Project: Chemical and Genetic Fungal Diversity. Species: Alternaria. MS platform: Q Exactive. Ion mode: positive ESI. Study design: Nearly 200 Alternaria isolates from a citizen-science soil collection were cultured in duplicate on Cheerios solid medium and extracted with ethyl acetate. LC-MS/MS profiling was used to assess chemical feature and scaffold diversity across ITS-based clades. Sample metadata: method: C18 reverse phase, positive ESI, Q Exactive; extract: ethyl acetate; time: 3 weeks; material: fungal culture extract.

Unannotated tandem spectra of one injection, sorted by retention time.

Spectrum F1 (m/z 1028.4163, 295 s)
270.044	194
307.065	141
348.054	390
354.063	153
392.065	423
394.059	220
448.128	358
462.110	246
463.116	144
498.083	124
519.144	184
537.154	128
551.134	827
569.143	163
603.277	107
634.206	999
635.209	140
831.143	102

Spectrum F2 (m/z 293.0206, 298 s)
69.033	11
151.111	17
198.067	14
201.090	30
203.106	11
211.075	16
213.091	23
229.085	95
231.101	20
239.070	36
247.096	12
257.080	436
258.052	34
258.084	24
275.011	12
275.091	131
275.200	16
293.020	999

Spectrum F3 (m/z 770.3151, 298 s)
322.060	240
336.003	143
350.055	699
368.065	92
391.085	74
392.065	955
393.068	123
407.125	95
419.126	538
420.129	70
437.135	97
448.128	626
449.131	107
460.152	64
517.149	580
518.152	95
573.211	999
574.215	184

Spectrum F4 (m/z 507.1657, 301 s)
57.070	44
97.065	35
144.102	39
273.076	30
289.051	47
303.032	35
315.031	169
336.003	157
345.014	67
374.056	41
391.058	37
392.065	999
393.068	98
399.088	41
444.109	63
445.093	45
448.128	846
449.132	110

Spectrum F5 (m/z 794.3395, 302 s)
70.065	27
307.013	21
334.999	23
336.003	125
345.016	50
374.055	36
391.069	50
392.065	895
393.068	108
448.128	999
449.131	142
539.197	20

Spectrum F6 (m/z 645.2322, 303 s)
336.003	146
345.016	60
350.055	28
374.055	45
392.065	875
393.068	93
448.128	999
449.131	131

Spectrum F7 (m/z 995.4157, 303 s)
70.065	98
97.088	82
218.997	84
244.065	381
289.076	153
302.070	112
343.072	135
357.125	118
376.071	75
392.065	124
403.130	191
420.133	148
445.128	530
448.128	92
486.093	104
501.154	703
601.207	999
602.210	124

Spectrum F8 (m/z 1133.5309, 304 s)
243.065	76
261.075	249
284.091	31
325.106	171
343.116	578
344.120	34
361.127	25
366.132	115
586.243	999
587.246	127
1133.531	32

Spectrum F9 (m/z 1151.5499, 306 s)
138.052	21
212.089	140
309.141	608
310.144	40
423.209	259
424.212	27
457.193	394
458.196	44
570.276	999
571.279	145
604.261	842
605.264	134

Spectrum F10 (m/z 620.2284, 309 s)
199.075	27
243.065	144
261.075	461
262.079	19
266.081	27
271.132	27
279.085	26
284.091	60
296.095	37
325.106	192
326.108	19
343.117	522
344.120	39
361.127	22
366.133	121
473.168	52
520.174	20
620.230	999

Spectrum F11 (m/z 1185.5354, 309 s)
212.089	76
309.141	321
457.193	426
458.196	42
604.261	999
605.264	142

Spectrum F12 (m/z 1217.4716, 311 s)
97.088	142
244.065	167
259.037	320
267.078	198
294.005	147
307.064	193
323.059	906
324.064	278
345.052	203
359.089	263
367.048	231
437.114	193
479.112	426
507.144	150
535.139	428
536.143	190
635.190	511
636.197	999

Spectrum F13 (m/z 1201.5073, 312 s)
243.064	126
261.075	360
266.080	21
271.132	23
284.091	45
296.095	29
325.105	222
326.108	20
343.116	596
344.120	43
366.132	138
620.225	999
621.228	177

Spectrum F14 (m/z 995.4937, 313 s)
70.065	999
71.068	103
105.070	39
116.070	39
120.080	28
146.060	22
164.070	28
166.086	24
188.055	21
264.123	41
411.190	747
412.193	337
413.196	161
414.229	200
415.230	28

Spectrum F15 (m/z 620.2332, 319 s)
199.075	22
217.085	23
243.065	153
261.075	455
262.079	21
266.081	26
271.132	31
279.085	32
284.091	60
296.095	37
325.106	187
343.117	543
344.120	45
361.127	23
366.133	133
473.167	53
578.993	21
620.230	999

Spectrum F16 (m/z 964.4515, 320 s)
212.089	59
309.141	260
392.065	29
448.129	35
457.193	370
458.196	41
604.261	999
605.264	151

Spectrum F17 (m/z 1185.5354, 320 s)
212.089	76
309.141	321
457.193	430
458.196	44
604.261	999
605.264	147

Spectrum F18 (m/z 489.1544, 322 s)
180.101	21
278.982	37
334.995	36
336.003	208
345.016	98
350.055	42
374.055	59
391.057	27
392.065	999
393.068	111
448.128	754
449.131	110

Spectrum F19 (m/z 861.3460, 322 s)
336.003	111
345.016	45
374.055	31
392.065	839
393.068	85
448.128	999
449.131	130
489.155	21

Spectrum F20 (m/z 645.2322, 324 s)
278.982	21
334.995	26
336.003	153
345.016	63
350.054	27
374.055	48
392.065	919
393.068	90
448.128	999
449.131	129

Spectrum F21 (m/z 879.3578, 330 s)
326.055	62
336.003	153
345.016	57
392.065	999
393.068	118
448.128	825
449.131	121
511.187	66
535.188	76
537.208	93
551.220	46
577.238	50
595.208	154
620.225	54
638.226	449
639.231	163
682.252	152
683.254	43

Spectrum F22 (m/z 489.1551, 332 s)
180.101	20
278.982	36
334.995	32
336.003	218
345.016	95
350.055	40
374.055	55
392.065	999
393.068	116
448.128	791
449.131	120

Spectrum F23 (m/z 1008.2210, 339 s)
392.065	74
413.018	37
441.013	24
448.128	74
469.081	24
497.076	78
498.082	39
509.003	45
536.063	56
537.069	31
565.065	101
566.069	23
586.018	24
614.011	26
765.110	22
793.105	34
811.116	999
812.119	249

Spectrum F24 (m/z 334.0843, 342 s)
158.974	83
164.151	66
188.055	52
213.979	70
252.030	73
257.080	77
265.998	72
270.042	577
288.052	652
289.054	65
292.987	114
293.058	999
293.993	217
294.060	89
301.085	99
305.193	55
311.068	225
334.082	487

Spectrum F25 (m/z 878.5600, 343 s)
70.065	55
81.070	29
95.085	34
217.133	47
269.149	26
280.263	119
298.273	131
316.284	999
317.287	91
416.217	30
535.291	32
563.284	72

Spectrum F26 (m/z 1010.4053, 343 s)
336.003	120
345.016	51
374.055	38
392.065	915
393.068	74
448.128	999
449.131	103
590.156	24
813.300	118
814.304	34

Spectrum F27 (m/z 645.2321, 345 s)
278.982	21
336.003	155
345.016	57
350.054	27
374.055	43
392.065	932
393.068	110
448.128	999
449.131	145

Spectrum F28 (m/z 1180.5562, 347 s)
212.089	112
309.141	243
518.224	32
585.266	56
618.276	999
619.279	189

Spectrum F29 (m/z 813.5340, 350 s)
67.054	33
69.070	22
70.065	72
81.070	45
95.085	48
109.101	26
121.101	21
142.086	33
250.252	61
262.253	33
280.263	999
281.266	116
298.273	127
317.185	38
348.180	27
363.191	26
488.274	33
516.269	79

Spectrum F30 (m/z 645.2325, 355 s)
334.995	23
336.003	134
345.016	52
350.055	24
374.055	38
392.066	887
393.068	88
448.128	999
449.131	128
